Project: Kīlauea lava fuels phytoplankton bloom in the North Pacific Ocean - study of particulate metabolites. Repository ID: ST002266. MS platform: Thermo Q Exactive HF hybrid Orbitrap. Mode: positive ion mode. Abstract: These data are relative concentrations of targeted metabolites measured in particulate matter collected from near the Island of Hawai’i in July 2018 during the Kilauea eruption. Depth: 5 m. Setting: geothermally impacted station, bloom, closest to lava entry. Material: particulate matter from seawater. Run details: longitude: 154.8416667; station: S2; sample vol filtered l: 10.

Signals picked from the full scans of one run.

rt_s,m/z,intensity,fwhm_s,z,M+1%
445,449.2019,4.0e4,2,-,-
446,141.9835,5.0e4,2,-,-
446,233.1536,4.7e4,4,-,-
446,200.0328,4.4e4,172,-,-
446,94.5460,2.7e5,63,-,-
446,188.5634,2.1e5,6,-,-
446,156.9906,2.0e5,3,-,-
446,195.9935,1.5e5,535,-,-
446,185.1536,6.8e4,3,-,-
446,149.1325,4.5e4,3,-,-
446,214.9862,4.3e4,15,-,-
447,167.1430,6.8e4,3,-,-
447,199.5656,7.6e4,22,-,-
448,111.0206,5.2e5,9,-,-
448,158.0029,4.9e5,70,-,-
448,102.0917,7.2e4,4,-,-
448,363.2200,4.7e4,3,-,-
448,180.5745,3.9e4,17,-,-
448,183.9885,5.1e4,9,-,-
449,260.1133,1.7e5,21,-,-
449,95.5460,4.3e4,35,-,-
449,197.0200,3.8e4,5,-,-
449,220.0788,1.0e5,23,-,-
450,295.1504,1.0e5,24,-,-
450,102.0273,9.5e4,4,-,-
450,122.5385,4.2e4,2,-,-
450,247.2462,3.4e5,21,-,-
451,334.7515,2.1e5,3,2,35
451,668.4959,7.9e4,3,-,-
451,141.9835,5.2e4,5,-,-
451,183.9885,5.5e4,4,-,-
451,434.2386,4.0e4,3,-,-
452,103.0344,4.1e4,15,-,-
452,156.9906,1.8e5,4,-,-
452,153.9934,1.0e5,453,-,-
452,286.1567,9.0e4,3,1,32
453,330.1799,4.0e4,4,-,-
454,156.9906,2.0e5,3,-,-
454,197.0201,4.0e4,5,-,-
454,167.9986,1.6e5,487,-,-
454,102.0275,7.9e4,4,-,-
454,222.6117,4.4e4,3,-,-
455,102.0412,8.1e4,12,-,-
455,111.5216,4.4e4,5,-,-
455,329.1736,5.4e4,2,-,-
455,141.9835,4.8e4,5,-,-
456,104.5324,7.9e4,28,-,-
456,183.9885,5.8e4,5,-,-
456,209.0767,1.0e5,4,-,-
456,484.2698,9.3e4,3,1,38
457,182.1360,5.5e5,62,-,-
457,156.9906,2.3e5,2,-,-
457,102.0917,7.4e4,8,-,-
457,199.0295,4.9e5,346,-,-
457,188.5634,2.6e5,10,-,-
457,95.0496,3.6e5,13,-,-
458,111.0206,4.8e5,6,-,-
458,321.2061,4.0e4,3,-,-
459,209.0767,8.1e4,3,-,-
459,156.9907,2.1e5,3,-,-
459,222.6113,5.7e4,5,-,-
459,267.1591,1.7e5,3,1,17
459,251.1642,9.8e4,4,-,-
460,214.1802,7.3e4,7,-,-
460,249.1486,6.4e4,3,-,-
460,130.1592,4.1e4,49,-,-
460,172.0378,4.0e4,100,-,-
460,95.0496,3.1e5,3,-,-
460,202.2166,8.7e4,26,-,-
460,198.1854,8.2e4,4,-,-
460,293.9303,3.8e4,23,-,-
461,156.9907,2.0e5,2,-,-
461,183.9885,5.3e4,7,-,-
461,188.5991,8.1e4,3,-,-
461,169.1587,6.7e4,3,-,-
461,111.5222,6.2e4,6,-,-
461,335.1643,4.1e4,2,-,-
461,197.1537,3.0e5,4,1,14
461,296.2584,6.3e4,3,-,-
462,200.9912,5.2e4,10,-,-
462,111.0206,5.1e5,3,-,-
462,391.2935,1.9e5,2,2,39
463,102.0274,7.6e4,12,-,-
463,95.0496,3.1e5,3,-,-
463,188.5635,2.6e5,4,-,-
463,122.5575,3.7e4,2,-,-
463,102.0917,7.9e4,6,-,-
464,222.6095,6.0e4,5,-,-
464,141.9835,5.1e4,11,-,-
465,95.0496,3.4e5,4,-,-
465,358.1749,8.7e4,3,1,39
465,293.9994,7.3e4,7,-,-
465,370.0665,1.6e5,7,-,-
465,190.0582,6.1e4,5,-,-
465,181.0717,5.1e4,5,-,-
465,176.5538,4.7e4,5,-,-
465,236.0716,4.5e4,6,-,-
465,111.5219,4.1e4,4,-,-
465,112.0375,3.8e4,99,-,-
466,180.0730,3.2e5,7,2,14
